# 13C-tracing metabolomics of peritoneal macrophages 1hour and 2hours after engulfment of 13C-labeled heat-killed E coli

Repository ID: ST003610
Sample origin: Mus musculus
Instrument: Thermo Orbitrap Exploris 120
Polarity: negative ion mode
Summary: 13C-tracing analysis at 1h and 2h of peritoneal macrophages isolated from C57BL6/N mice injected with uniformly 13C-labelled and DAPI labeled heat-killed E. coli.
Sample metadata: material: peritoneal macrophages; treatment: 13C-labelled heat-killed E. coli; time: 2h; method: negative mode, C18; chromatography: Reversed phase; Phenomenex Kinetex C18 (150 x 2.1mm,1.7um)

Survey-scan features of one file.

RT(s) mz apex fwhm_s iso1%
114 473.220 5.3e4 2 -
114 282.207 4.4e5 2 18
114 305.033 1.2e5 9 -
114 119.947 1.1e5 11 -
114 389.325 1.0e5 1 -
114 229.108 7.1e4 1 -
114 329.176 6.4e4 1 -
114 373.242 5.6e4 4 -
114 298.119 5.5e4 5 -
115 223.118 4.7e5 10 -
115 138.020 3.3e5 3 -
115 619.289 1.6e5 2 -
115 177.092 1.5e5 3 -
115 507.191 7.0e4 4 -
115 96.970 6.4e4 4 -
115 273.075 1.9e5 7 -
115 307.159 1.3e5 1 -
115 568.362 1.0e5 10 -
115 196.134 8.6e4 2 -
115 372.139 5.8e4 2 -
115 329.233 4.4e5 2 19
115 309.153 2.5e5 2 -
115 197.808 1.9e5 4 -
115 355.112 1.6e5 1 -
115 397.078 1.2e5 2 -
115 323.107 1.2e5 1 -
115 391.197 8.2e4 7 -
115 482.255 8.0e4 2 -
115 333.135 7.9e4 1 -
115 441.263 7.8e4 2 -
115 135.945 7.3e4 5 -
115 341.197 6.8e4 3 -
115 194.987 2.9e5 2 -
115 150.002 1.7e5 2 -
115 195.811 1.7e5 3 -
115 309.171 1.4e5 2 -
115 331.176 9.8e4 9 -
115 437.071 8.7e4 1 -
115 255.822 8.0e4 5 -
115 128.010 7.3e4 9 -
116 295.086 3.3e5 9 -
116 162.104 1.0e5 11 -
116 425.071 9.6e4 11 -
116 790.560 7.0e4 2 -
116 269.103 6.1e4 2 -
116 266.147 5.3e4 1 -
116 319.177 5.2e4 2 -
116 160.936 2.3e5 21 -
116 321.174 1.2e5 1 -
116 239.095 1.2e5 6 -
116 443.066 1.2e5 2 -
116 429.050 8.9e4 2 -
116 375.314 6.8e4 2 -
116 405.268 2.6e5 14 -
116 169.087 2.1e5 6 -
116 383.044 1.6e5 3 -
116 501.111 1.5e5 9 -
116 153.869 1.4e5 9 -
116 318.158 1.3e5 2 -
116 93.001 1.2e5 11 -
116 199.805 1.2e5 4 -
116 419.021 1.1e5 3 -
116 87.045 7.7e4 2 -
116 93.824 7.3e4 5 -
116 162.931 6.4e4 7 -
117 257.176 4.1e5 2 -
117 543.445 2.1e5 2 -
117 582.378 1.9e5 9 -
117 555.273 1.4e5 1 -
117 197.118 1.1e5 3 -
117 212.127 6.7e4 3 -
117 359.208 5.6e4 4 -
117 369.127 4.1e5 2 -
117 411.094 3.8e5 2 -
117 325.166 3.6e5 2 35
117 323.169 2.6e5 3 -
117 255.160 1.8e5 5 -
117 451.087 1.7e5 2 -
117 371.124 1.4e5 1 -
117 396.146 1.4e5 1 -
117 695.350 1.3e5 2 -
117 223.125 1.2e5 9 -
117 183.012 1.1e5 2 -
117 623.345 1.1e5 1 -
117 77.792 9.6e4 1 -
117 217.854 8.8e4 7 -
117 492.127 8.7e4 4 -
117 373.135 8.6e4 2 -
117 219.088 8.3e4 7 -
117 651.340 7.6e4 3 -
117 415.234 6.9e4 2 -
117 277.130 6.2e4 5 -
117 877.371 4.7e5 2 28
117 216.854 4.0e5 8 -
117 343.212 3.9e5 2 19
117 379.156 3.2e5 2 -
117 719.441 1.9e5 2 41
117 359.171 8.1e4 11 -
117 499.126 7.4e4 4 -
117 490.130 6.8e4 4 -
117 435.242 5.3e4 2 -
117 236.105 4.9e5 2 -
117 270.208 4.5e5 1 22
117 329.153 4.5e5 2 -
117 221.155 3.3e5 2 -
117 371.084 1.5e5 6 -
117 165.056 1.4e5 2 -
117 356.172 1.2e5 2 -
117 331.150 1.2e5 2 -
117 220.147 1.2e5 1 -
117 155.866 1.1e5 7 -
117 373.187 8.3e4 4 -
118 521.397 1.2e5 3 -
118 152.035 1.2e5 3 -
118 287.186 1.1e5 4 -
118 417.156 1.1e5 2 -
118 417.090 9.6e4 2 -
118 112.015 8.7e4 9 -
118 361.242 6.8e4 2 -
118 284.223 2.7e5 2 -
118 337.184 1.9e5 2 -
118 212.131 1.1e5 9 -
118 93.824 8.8e4 2 -
118 535.403 8.0e4 2 -
118 199.170 7.8e4 9 -
118 96.020 7.2e4 11 -
118 361.010 5.5e4 1 -
118 665.355 2.0e5 3 53
118 371.226 9.5e4 8 -
118 343.071 9.0e4 10 -
118 207.103 6.1e4 2 -
118 383.143 3.4e5 2 -
118 425.109 3.1e5 2 30
118 393.172 3.0e5 2 -
118 733.457 2.1e5 2 -
118 465.102 1.3e5 2 -
118 776.561 1.3e5 3 -
118 385.140 9.8e4 2 -
118 269.212 7.7e4 2 -
118 746.514 5.7e4 2 -
119 709.366 1.9e5 1 -
119 269.176 1.6e5 2 -
119 963.407 1.3e5 1 72
119 317.161 9.0e4 2 -
119 225.150 8.7e4 7 -
119 81.296 8.6e4 1 -
119 455.277 8.3e4 2 -
119 323.190 4.2e5 1 -
119 509.289 3.0e5 1 -
119 387.287 2.2e5 2 -
119 257.133 1.5e5 11 -
119 375.274 1.4e5 12 -
119 389.180 6.4e4 1 -
119 425.240 6.4e4 4 -
119 441.253 5.3e5 1 -
119 375.277 2.3e5 6 -
119 228.991 1.2e5 20 -
119 345.192 8.7e4 5 -
119 315.181 7.3e4 3 -
119 406.271 7.2e4 4 -
120 329.234 3.2e5 2 -
120 329.197 6.5e4 2 -
120 485.279 2.6e5 1 -
120 349.202 1.2e5 2 -
120 852.576 8.6e4 4 -
120 940.965 7.1e4 2 -
120 403.195 2.6e5 2 -
120 215.051 2.5e5 1 -
120 93.021 1.9e5 16 -
120 289.054 1.8e5 1 -
120 407.187 1.6e5 3 -
120 384.175 1.1e5 7 -
120 919.457 8.6e4 2 -
120 271.192 3.7e5 2 -
120 473.403 3.3e5 2 49
120 439.125 2.5e5 2 -
120 747.473 2.5e5 2 -
120 397.159 1.5e5 2 -
120 449.312 1.3e5 2 -
120 327.218 1.3e5 10 -
120 723.382 1.2e5 2 -
120 790.597 6.4e4 2 -
121 305.067 5.3e5 3 -
121 343.041 2.7e5 3 -
121 524.299 2.6e5 2 -
121 132.868 1.7e5 13 -
121 341.091 1.6e5 13 -
121 749.572 1.6e5 12 -
121 301.202 1.3e5 3 -
121 805.579 1.2e5 8 -
121 389.237 1.0e5 9 -
121 404.328 1.0e5 3 -
121 112.999 9.0e4 7 -
121 348.093 8.7e4 3 -
121 795.574 8.1e4 4 -
121 404.256 6.9e4 2 -
121 341.044 4.8e5 3 -
121 305.176 3.3e5 3 -
121 299.187 1.8e5 2 -
121 161.022 1.6e5 12 -
121 135.042 1.2e5 7 -
121 499.126 9.9e4 2 -
121 503.108 9.9e4 8 -
121 228.169 6.2e4 1 -
121 155.108 1.3e5 4 -
121 526.203 1.3e5 13 -
121 159.939 1.2e5 3 -
121 237.150 2.9e5 3 -
121 185.155 1.8e5 7 -
121 585.341 1.6e5 1 -
121 857.675 1.4e5 16 -
121 431.105 1.1e5 2 -
121 919.960 1.0e5 2 -
121 221.067 7.2e4 1 -
121 87.045 7.0e4 2 -
122 864.576 1.6e5 11 -
122 285.171 1.3e5 2 -
122 285.065 1.2e5 5 -
122 135.945 1.0e5 6 -
122 585.328 9.2e4 2 -
122 125.900 9.1e4 3 -
122 967.017 9.0e4 4 -
122 224.028 4.5e5 2 -
122 353.215 2.8e5 2 -
122 229.145 2.7e5 2 -
122 359.263 1.8e5 6 -
122 852.575 1.0e5 2 -
122 347.226 8.0e4 2 -
122 763.588 3.9e5 11 -
122 826.560 3.0e5 4 -
122 283.192 2.7e5 3 -
122 321.211 2.2e5 2 -
122 389.335 1.9e5 6 -
122 381.247 1.0e5 2 -
122 847.646 8.3e4 2 -
122 425.258 3.5e5 2 -
122 445.186 3.5e5 2 36
122 351.221 3.0e5 2 -
122 431.170 1.6e5 1 -
122 395.239 1.4e5 7 -
122 431.227 1.3e5 3 -
122 865.579 7.3e4 5 -
123 408.269 3.0e5 6 -
123 80.002 1.5e5 8 -
123 312.117 1.4e5 2 -
123 790.596 1.4e5 4 -
123 212.075 1.2e5 2 -
123 147.019 1.2e5 10 -
123 407.060 1.1e5 2 -
123 804.575 2.4e5 9 -
123 911.962 1.9e5 2 -
123 489.147 1.7e5 8 -
123 766.916 1.4e5 6 -
123 393.224 1.0e5 6 -
123 853.615 9.3e4 5 -
123 397.236 9.2e4 2 -
123 740.539 8.9e4 4 -
123 757.915 1.9e5 3 -
123 161.914 1.8e5 15 -
123 191.108 1.4e5 3 -
123 904.969 1.2e5 1 -
123 802.597 1.2e5 8 -
123 84.621 1.1e5 8 -
123 919.960 1.0e5 1 -
123 101.061 9.6e4 5 -
123 858.678 8.6e4 4 -
124 903.463 4.3e5 2 105
124 473.218 4.2e5 1 -
124 412.172 3.9e5 6 -
124 195.139 3.2e5 2 -
124 395.245 2.8e5 1 -
124 375.306 2.6e5 8 -
124 666.060 2.1e5 1 -
124 93.824 1.9e5 6 -
124 355.107 1.9e5 6 -
124 497.129 1.8e5 11 -
124 775.548 1.4e5 3 -
124 513.238 1.3e5 5 -
124 418.271 8.4e4 3 -
124 199.170 8.2e4 1 -
124 748.569 5.6e5 14 -
124 778.560 2.5e5 5 -
124 421.263 1.8e5 12 -
124 776.560 1.6e5 5 -
124 966.515 1.5e5 6 -
124 551.363 1.4e5 4 -
124 448.168 1.3e5 5 -
124 431.105 1.1e5 2 -
124 427.200 8.8e4 1 -
124 401.273 8.3e4 1 -
124 489.278 4.6e5 2 37
124 765.913 3.8e5 6 -
124 375.278 3.6e5 7 -
124 723.517 2.8e5 4 -
124 819.496 1.8e5 10 55
124 377.273 1.7e5 13 -
124 299.081 1.5e5 13 -
124 587.238 1.3e5 3 -
124 390.293 1.2e5 2 -
124 746.513 1.1e5 5 -
124 854.591 1.0e5 10 -
124 223.134 2.4e5 2 -
124 814.559 1.7e5 5 -
124 820.967 1.6e5 3 -
124 783.901 1.2e5 3 -
124 957.509 1.1e5 2 -
125 375.307 4.1e5 19 -
125 371.244 2.1e5 4 -
125 93.824 1.9e5 2 -
125 847.647 1.6e5 3 -
125 281.249 1.6e5 7 -
125 959.522 1.5e5 8 82
125 297.207 1.4e5 1 -
125 967.017 1.2e5 1 -
125 425.240 9.0e4 6 -
125 363.275 8.9e4 3 -
125 827.602 6.3e4 4 -
125 408.269 4.9e5 1 -
125 417.268 4.8e5 12 -
125 241.181 4.8e5 7 -
125 169.123 3.7e5 3 -
125 419.283 3.0e5 16 -
125 299.223 2.7e5 2 -
125 790.560 2.3e5 10 -
125 819.595 2.2e5 11 -
125 207.139 2.0e5 3 -
125 359.120 1.7e5 9 -
125 845.675 1.5e5 11 -
125 251.114 1.5e5 12 -
125 778.597 1.4e5 4 -
125 371.226 1.3e5 1 -
125 343.231 1.1e5 6 -
125 869.675 1.0e5 2 -
125 312.117 1.0e5 4 -
125 94.981 7.9e4 2 -
125 803.564 2.5e5 4 -
125 768.547 2.1e5 8 -
125 758.417 1.9e5 4 -
125 384.175 1.6e5 4 -
125 819.959 1.1e5 1 -
125 533.371 7.4e4 2 -
125 389.255 2.0e5 5 -
125 872.694 1.8e5 13 -
125 828.574 1.6e5 6 -
125 740.538 1.3e5 3 -
125 165.019 1.3e5 13 -
125 369.259 1.2e5 1 -
125 417.090 1.0e5 6 -
125 429.162 1.0e5 3 -
125 369.158 9.7e4 4 -
126 78.919 5.3e5 21 -
126 687.542 1.2e5 4 -
126 91.305 8.0e4 3 -
126 631.516 2.8e5 1 45
126 523.295 1.5e5 3 -
126 121.016 1.1e5 10 -
126 791.563 1.0e5 8 -
126 379.233 8.4e4 2 -
126 389.286 3.3e5 3 -
126 430.182 2.4e5 10 -
126 571.327 1.8e5 3 -
126 749.532 1.8e5 6 -
126 305.186 1.7e5 2 -
127 802.560 3.8e5 12 -
127 585.492 3.3e5 2 -
127 444.142 2.2e5 15 -
127 349.091 2.1e5 9 -
127 743.542 2.0e5 1 -
127 452.294 1.9e5 7 -
127 445.248 1.7e5 2 -
127 827.563 1.3e5 7 -
127 291.200 1.2e5 6 -
127 548.425 8.6e4 1 -
127 113.061 8.1e4 3 -
127 766.518 7.2e4 2 -
127 818.592 4.4e5 11 -
127 403.252 4.0e5 5 -
127 561.401 2.4e5 1 -
127 821.468 2.0e5 3 -
127 826.597 1.9e5 7 -
127 219.088 1.7e5 3 -
127 869.610 1.4e5 3 -
127 329.234 1.4e5 2 -
127 734.498 1.4e5 8 -
127 375.269 1.3e5 2 -
127 448.167 1.2e5 3 -
127 766.414 2.9e5 3 -
127 357.247 2.7e5 16 -
127 167.144 2.4e5 2 -
127 93.824 2.1e5 3 -
127 253.181 1.8e5 5 -
127 351.189 1.3e5 5 -
127 958.517 2.1e5 8 -
127 852.612 2.0e5 12 -
127 812.970 1.6e5 4 -
127 361.242 1.4e5 4 -
127 761.517 1.4e5 8 -
127 805.615 1.3e5 2 -
127 780.569 1.1e5 3 -
128 375.278 4.8e5 6 -
